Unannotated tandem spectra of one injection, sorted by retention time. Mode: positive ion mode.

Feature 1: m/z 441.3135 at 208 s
# > 15 %
116.0719,185.1650,186.1712,213.1617,229.1538
# ≤ 15 %
96.8796,156.9336,158.0926,187.1695,190.0694,195.0485,200.0554,200.1863,213.9462,214.9283,223.1485,227.1678,240.8818,273.1442,278.9172,279.8286,281.2219,290.8953,296.0912,301.8377,305.9732,306.8860,307.8524,326.2310,336.8772,341.2523,341.2858,348.9424,353.2307,355.8726,366.8662

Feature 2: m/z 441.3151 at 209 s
# > 15 %
97.9914,104.1083,116.0706,185.1660,186.1715,213.1606,214.1719,258.9567,292.9082,293.0785,324.8413,330.8978,334.8966,343.8125,350.8744,362.3895,385.8405,418.1424,430.3616
# ≤ 15 %
144.0031,154.9554,158.9570,185.0897,214.9137,229.1595,230.9026,253.1703,307.8666,324.0706,331.3696,333.3978,357.8349,363.8419,370.9638,385.1997,417.2191

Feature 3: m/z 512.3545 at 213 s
# > 15 %
101.0702,116.0677,124.9948,143.1183,160.0278,171.1148,172.1182,185.1197,199.1848,200.1428,227.1813,229.1852,284.1962,348.8720,369.2833,394.8488,396.8642,467.1935
# ≤ 15 %
157.1382,199.1080,213.1117,234.1225,239.1831,256.2015,298.2058,309.8707,332.8896,356.2333,376.3498,392.8701,404.9052,417.8132,423.8144,448.0872,468.0240,479.1849

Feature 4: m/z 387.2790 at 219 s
# > 15 %
178.1198,205.1306,233.1121,290.8950,291.9005
# ≤ 15 %
165.0690,180.1092,195.1817,196.1190,207.7963,208.9224,209.9736,212.9204,214.9251,224.1512,230.9597,232.9147,236.1697,239.0441,248.9290,251.9082,257.1405,272.8907,280.1313,292.9069,300.8873,306.0076,310.8797,310.9114,314.9071,322.3671,327.2126,328.1384,336.8841,354.1922,374.8102

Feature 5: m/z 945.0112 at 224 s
# > 15 %
322.2566,331.1920,335.2835,558.2054,686.1697,693.2150,731.6918,734.7689,787.7878,792.1396,818.6215,823.6742,845.6545,848.6028,849.8149,869.0034,926.7147,945.0063

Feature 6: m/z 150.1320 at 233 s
# > 15 %
120.0834,134.0972,134.9407,135.1056,136.1116,150.1291
# ≤ 15 %
96.0780,100.9547,105.0546,105.0689,107.0756,108.0642,108.0828,108.9037,109.0844,116.9309,118.0668,120.9232,122.0968,132.0763,137.1068,138.9541,138.9870,148.1137

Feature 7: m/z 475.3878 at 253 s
# > 15 %
133.0205,135.0040,149.0464,168.9838,188.1019,199.0546,201.0701,202.0603,207.0706,212.9954,223.0623,224.0605,225.0463,225.0727,252.9235,325.8717,341.8670,343.0603,349.8725,354.8297,354.9422,363.8687,378.8479,380.2631,387.1514,387.2572,396.8414,402.8613,415.1771,419.1606,423.8593,473.3274
# ≤ 15 %
167.0559,209.0608,350.9044,357.9292

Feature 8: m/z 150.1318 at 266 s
# > 15 %
120.0800,134.0986,135.1053,136.1104,150.1301
# ≤ 15 %
76.9369,93.0592,95.0782,106.0646,107.0746,108.0830,117.0486,118.0674,121.0874,122.0949,132.0057,134.9430,135.9701,136.1628

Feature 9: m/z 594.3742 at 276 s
# > 15 %
104.1075,105.1120,350.8674,391.9162,416.3258,437.7924,449.8290,456.2506,460.7806,472.8327,483.8578,532.7645,558.3414,576.3482,577.3532
# ≤ 15 %
132.1035,223.1131,329.2252,352.8198,370.1789,393.3398,397.1737,425.8368,426.8230,428.3704,445.8112,456.8757,468.7737,475.3070,483.3764,492.7632,558.4227,559.3655,575.7965,577.4739,578.3737

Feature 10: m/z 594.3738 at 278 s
# > 15 %
104.1097,427.0041,473.3194,481.1738,558.3511,559.3423,576.3521,577.3545
# ≤ 15 %
121.1008,132.1018,145.0441,205.2029,228.1231,234.8936,240.9470,274.0202,313.1938,325.2652,339.2121,398.8691,406.2535,408.8596,410.9830,442.4854,454.8999,463.3688,463.8874,468.7964,474.8039,477.3311,486.7734,513.9304,518.2889,527.0289,537.2158,540.7365

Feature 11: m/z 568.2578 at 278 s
# > 15 %
137.0639,161.0921,163.1090,177.1227,231.1735,249.1836,277.1789,278.1806,295.1898,334.8571,351.2193,352.2191,383.2424,464.4833
# ≤ 15 %
106.0506,117.1111,134.9972,188.1539,189.1352,241.1540,248.7318,277.1389,347.8619,351.1695,369.8459,381.8990,383.0901,390.8926,408.0109,422.3697,436.8103,457.7611,483.8098,489.4775,541.2642,560.7626

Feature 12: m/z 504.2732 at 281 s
# > 15 %
93.0726,98.0601,135.1197,137.1282,162.0215,163.0250,180.1769,197.0857,197.1276,202.0760,212.1495,238.1671,239.1646,241.1539,305.1594,312.9049,323.1114,341.1867,366.2644,378.7938,378.9178,414.2046,415.0961,428.0078,429.2397,432.3336,440.2440,458.2250,469.0384,486.2572,488.2584,488.3072,489.2703,495.7583,496.2725,500.4709

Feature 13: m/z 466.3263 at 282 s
# > 15 %
158.0823,199.1507,209.1326,213.1643,225.1662,227.1435,227.1788,319.2423,337.2529,338.2569,412.2851,413.2890
# ≤ 15 %
121.1009,133.1018,135.1210,147.1182,159.1189,185.1340,197.1330,198.1123,211.1478,214.1647,223.1502,224.1257,228.1461,229.1573,239.1863,241.1601,241.1962,242.1978,243.1752,255.1757,295.2074,295.2418,309.2592,320.2440

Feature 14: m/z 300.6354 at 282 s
# > 15 %
131.0016,131.0882,154.9532,155.0375,169.0513,174.0690,180.1071,181.0250,210.9010,214.0135,217.1049,221.1201,221.9406,221.9910,224.1847,225.1174,231.1398,235.1196,244.1326,244.9082,245.1387,250.0992,253.1377,258.1252,267.1490,270.9094,272.1260

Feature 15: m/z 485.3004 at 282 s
# > 15 %
337.2513,338.2795,390.0709,404.9698,412.2858,413.2844,414.2888,424.8439,430.2962,448.3078,457.3271
# ≤ 15 %
147.1151,158.0728,209.1302,263.1243,306.2001,312.9139,319.2349,320.2393,336.8925,339.2673,347.9586,350.4316,365.1307,368.9893,369.6969,388.9005,399.8079,418.8679,424.1591,427.0290,431.2966,436.8896,467.0692,470.2983,481.2614

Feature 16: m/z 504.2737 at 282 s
# > 15 %
98.0606,121.1074,144.0177,144.0679,162.0222,163.0303,179.0536,182.1829,212.1459,214.1417,238.1613,239.1680,280.0622,299.9396,316.9030,336.2243,341.1888,342.8802,343.2018,343.9571,358.4081,378.8253,381.6582,389.8665,399.7960,418.8679,420.2131,421.5114,422.2267,422.5090,431.0316,451.5277,458.8435,468.4940,486.2537,487.2565

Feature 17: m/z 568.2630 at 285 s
# > 15 %
137.0622,173.0209,184.0748,249.1811,260.0550,277.1810,278.1793,279.1939,351.2166,352.2189,431.1784
# ≤ 15 %
120.0823,135.1218,187.1436,212.0149,231.1745,250.1886,261.1520,336.1216,337.2318,353.2188,364.2117,376.3304,383.2611,384.2475,390.8529,392.9291,432.8591,440.8831,453.3304,466.7933,488.2934,489.5079,502.3157,511.8477,519.8163

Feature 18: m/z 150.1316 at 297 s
# > 15 %
120.0832,134.0973,135.1047,150.1289
# ≤ 15 %
95.0685,104.0496,106.0651,106.9069,108.1058,115.0484,116.9336,117.0710,118.0629,119.0726,122.0976,125.9891,133.0765,134.9394,135.1360,136.0305,136.1059,136.1303,148.1157

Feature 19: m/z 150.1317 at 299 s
# > 15 %
120.0816,134.0980,135.1054,150.1288
# ≤ 15 %
63.9890,98.9891,103.0514,104.0559,105.0591,105.0734,106.0835,106.9935,107.0774,109.0828,116.1077,118.0679,119.9692,132.0860,132.9290,134.9443,136.1076

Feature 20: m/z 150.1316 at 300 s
# > 15 %
120.0820,134.0980,135.1051
# ≤ 15 %
82.0320,94.0680,100.9590,103.0554,106.0630,107.0717,108.0781,110.0597,116.9315,117.0752,118.0601,119.0836,121.0944,122.0203,136.1097,136.1746,150.1287

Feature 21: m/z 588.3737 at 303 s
# > 15 %
184.0741
# ≤ 15 %
99.9874,124.1176,124.9993,132.8210,185.0822,187.0719,258.1156,336.1185,365.1041,403.0616,405.3036,406.3004,406.3446,406.9064,407.2437,420.3640,420.8906,436.0621,445.3190,478.7891,492.8342,494.8465,503.2758,504.8084,508.8317,512.2853,522.7842,527.1297,531.2133,564.6907,570.3135,570.3657,571.3120,572.2256,585.2623

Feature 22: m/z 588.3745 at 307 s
# > 15 %
104.1079,120.9691,125.0036,135.0571,184.0731,185.0762,331.2635,366.8963,398.8245,405.2906,406.3103,451.8014,458.4757,471.7116,513.3430,545.7634,570.3523
# ≤ 15 %
117.9868,179.1357,186.0900,217.0896,248.8662,272.9467,285.0022,289.2207,294.9893,303.2671,311.1081,333.9792,367.2929,435.8282,466.7841,511.2888,525.7721,530.2949,574.0107

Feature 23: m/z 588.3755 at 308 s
# > 15 %
104.1099,184.0747,405.2298
# ≤ 15 %
124.9926,133.1018,135.0065,147.1150,244.1113,247.2087,258.1058,275.1942,289.2145,290.2206,323.2475,331.2732,332.2509,344.8876,393.8688,397.2014,404.9133,405.2973,424.3432,424.8805,451.2610,458.8559,460.7976,464.8264,470.9133,472.8197,481.8025,492.7764,503.2972,518.8597,521.1061,537.9124,570.3464

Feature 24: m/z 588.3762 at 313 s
# > 15 %
184.0729
# ≤ 15 %
104.1104,107.9671,185.0741,185.8704,186.0169,220.0261,240.1011,260.0540,275.8447,290.2184,318.0089,331.2555,332.9439,333.2962,405.2915,418.3013,423.3473,427.0612,429.8377,430.8904,452.0092,458.8470,458.9323,461.8189,468.3985,470.7963,480.8285,484.7816,485.2155,503.2892,505.2683,521.0285,540.1899,551.0724,553.0598

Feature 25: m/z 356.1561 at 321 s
# > 15 %
131.0034,138.0294,147.0339,156.0370,158.9985,191.0383,194.0980,217.0359,219.0537,228.0579,275.1225,293.0553,311.0680,313.1471
# ≤ 15 %
97.0283,98.9758,119.0847,125.0372,133.0514,134.0947,143.0184,171.0004,173.1382,177.0752,201.0082,203.0989,205.0415,220.0176,237.0585,251.0569,261.0303,263.0953,276.1250,279.0377,321.0432,331.1592

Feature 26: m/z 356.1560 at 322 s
# > 15 %
95.0821,97.0267,105.0040,118.0304,147.0335,155.0248,156.0397,159.0008,161.1351,169.0410,182.0235,183.0413,185.0901,191.0121,191.0384,194.0950,200.0434,200.9190,205.0121,212.9239,213.0539,217.0082,219.0234,219.0623,220.9353,228.0031,228.0686,233.9036,275.1255,293.0514,295.8864,296.8972,315.9119,327.8800,329.8795,333.8239

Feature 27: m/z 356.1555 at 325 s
# > 15 %
98.9767,131.0021,133.1042,140.0240,147.0311,152.9818,156.0383,158.9991,161.0710,164.0255,170.9974,173.0168,182.0365,183.0014,185.0918,194.0975,199.0301,201.0056,203.0934,219.0518,228.0580,229.0562,237.0658,274.1326,275.0482,275.1215,276.1263,277.1141,277.1426,293.0556,294.0575,296.1400,311.0694,313.1480,313.1978,315.1669

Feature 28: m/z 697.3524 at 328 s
# > 15 %
695.3239
# ≤ 15 %
119.0877,135.0064,136.0768,184.0597,188.0665,246.0678,275.1280,326.1700,354.8860,357.1504,358.1515,358.1891,358.7619,421.1187,484.2867,498.4827,507.7184,533.2713,535.0634,535.2798,538.7618,544.8162,548.7485,551.2267,553.7247,569.2819,571.7394,588.7188,597.7442,603.1524,622.8613,659.1459,691.3254,695.2345,695.5074

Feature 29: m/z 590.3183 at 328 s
# > 15 %
184.0705,289.2184,331.2648,405.2970,503.2748
# ≤ 15 %
65.9538,104.1092,106.0487,110.1138,120.0888,135.1151,142.0658,149.1322,155.0125,161.1273,173.0200,176.1598,179.1373,215.1473,247.1210,257.1729,303.2745,315.2240,319.2220,320.2202,332.2657,349.2720,361.2727,387.2921,406.3026,407.2941,409.9425,417.0202,418.3017,425.2331,440.8246

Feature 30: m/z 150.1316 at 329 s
# > 15 %
120.0827,134.0973,135.1057,150.1286
# ≤ 15 %
77.9913,91.0544,100.9328,103.0572,106.0669,107.0754,117.0593,118.0648,118.0821,119.0733,120.8927,121.0855,122.0574,132.0810,133.9286,134.9439,134.9786,136.1082,148.1086

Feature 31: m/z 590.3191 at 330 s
# > 15 %
184.0742,405.2971
# ≤ 15 %
105.0751,106.0464,124.9991,135.0040,147.1149,173.0211,185.0760,260.0660,289.2155,331.2658,332.2515,376.8787,387.2910,389.8658,406.2998,407.3053,443.8213,471.3578,487.7613,503.2815

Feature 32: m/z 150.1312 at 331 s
# > 15 %
120.0824,134.0970,135.1049
# ≤ 15 %
93.0706,98.8522,105.0690,105.9828,106.0632,106.0853,108.0790,116.9329,117.0722,118.0648,121.0865,122.0244,122.0925,122.9517,123.9334,126.9895,133.0893,136.1085

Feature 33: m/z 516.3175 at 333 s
# > 15 %
123.1240,171.1171,184.0742,409.9185
# ≤ 15 %
120.0933,124.9992,133.1009,134.1062,143.0639,146.9775,150.1039,161.1405,162.1395,163.1547,179.1334,184.1111,185.0764,185.1279,186.0795,186.1013,213.1670,214.9169,218.9973,231.2114,244.0367,275.0621,306.9037,346.9011,398.0547,402.8576,420.8127,425.0980,430.0691,438.1048,451.8404,459.2824

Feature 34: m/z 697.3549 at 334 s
# > 15 %
121.0855,136.0793,157.1059,158.0578,158.9623,286.9886,370.2403,404.8935,412.2833,426.8766,459.0778,472.8156,475.1770,479.0764,480.8465,500.7875,501.9372,515.8407,518.7512,521.0836,528.5744,531.8555,535.3033,539.3445,542.0563,544.4405,569.2932,570.7697,612.2240,617.7417,629.3784,641.0421,649.3475,659.3918,695.3275,695.3663

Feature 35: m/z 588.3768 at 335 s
# > 15 %
104.1090,184.0742
# ≤ 15 %
105.1154,106.0472,125.0018,135.1152,156.0152,173.0260,173.1276,175.1467,179.1441,185.0751,187.1643,215.1796,258.1068,273.1775,329.2505,331.2656,332.2735,348.9131,387.2873,405.2967,418.2951,419.8335,483.3196,485.2618,486.2538,503.2682,526.2479,570.3593

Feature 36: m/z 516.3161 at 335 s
# > 15 %
104.1086,184.0744
# ≤ 15 %
125.0009,161.1274,181.1206,185.0752,221.1525,258.1116,259.1044,348.3743,384.8137,516.3141

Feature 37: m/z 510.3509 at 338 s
# > 15 %
104.1083,105.0712,105.1079,132.1031,133.1010,149.0962,161.1527,165.0924,171.1172,178.1085,246.8679,252.1389,254.9599,282.9035,304.9511,310.1934,310.6667,327.0695,328.8680,370.3552,392.9098,426.8232,433.2614
# ≤ 15 %
95.0937,158.9949,221.1082,328.3665,334.8608,382.8604,388.8925,396.9320,420.1681,420.8456,449.7954,467.3702,481.8595

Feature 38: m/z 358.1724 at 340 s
# > 15 %
147.0337,156.0370,159.0007,182.0354,199.0270,217.0400,228.0605,237.0636,261.0233,277.1396,293.0569,358.1676
# ≤ 15 %
109.0308,117.0189,124.0268,131.0028,137.0236,149.0114,158.0311,171.0859,183.0475,183.0733,189.0179,196.1120,201.0100,203.0243,219.0494,229.0688,247.1059,291.0387,294.0566,298.1503,317.1832,318.1880,335.1848,335.2802

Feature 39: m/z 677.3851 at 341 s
# > 15 %
105.0713,109.1077,113.0973,135.1139,145.0730,149.1013,153.1600,159.1206,163.0576,163.1516,164.1530,165.1564,201.1765,205.1633,233.2293,243.2154,244.2167,261.2187,284.0599,353.2730,356.2829,358.1786,428.7914,440.7629,465.8232,471.1516,497.3293,533.2708,554.8645,586.2262,675.3540
# ≤ 15 %
234.1991,335.2584,429.1005,437.1718,513.3115

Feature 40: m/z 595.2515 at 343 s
# > 15 %
124.9944,209.0125,219.0174,275.0406,293.0575,311.0668,313.1460,314.1603,331.1579,369.1734,523.2858
# ≤ 15 %
158.9966,170.0752,173.0147,177.0119,191.0227,203.0231,204.0277,217.0452,217.1756,218.0564,221.0287,231.0117,234.0440,277.0500,288.1703,294.0490,295.0624,297.1788,325.0255,373.1686,388.2068,474.3107,486.8492,487.9959,557.1597

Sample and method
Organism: Porites compressa
Acquired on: maXis
Material: coral
Health: bleached
Method: maXis
Project: Coral Workshop Data Hawaii Institute of Marine Biology
Keywords: coral
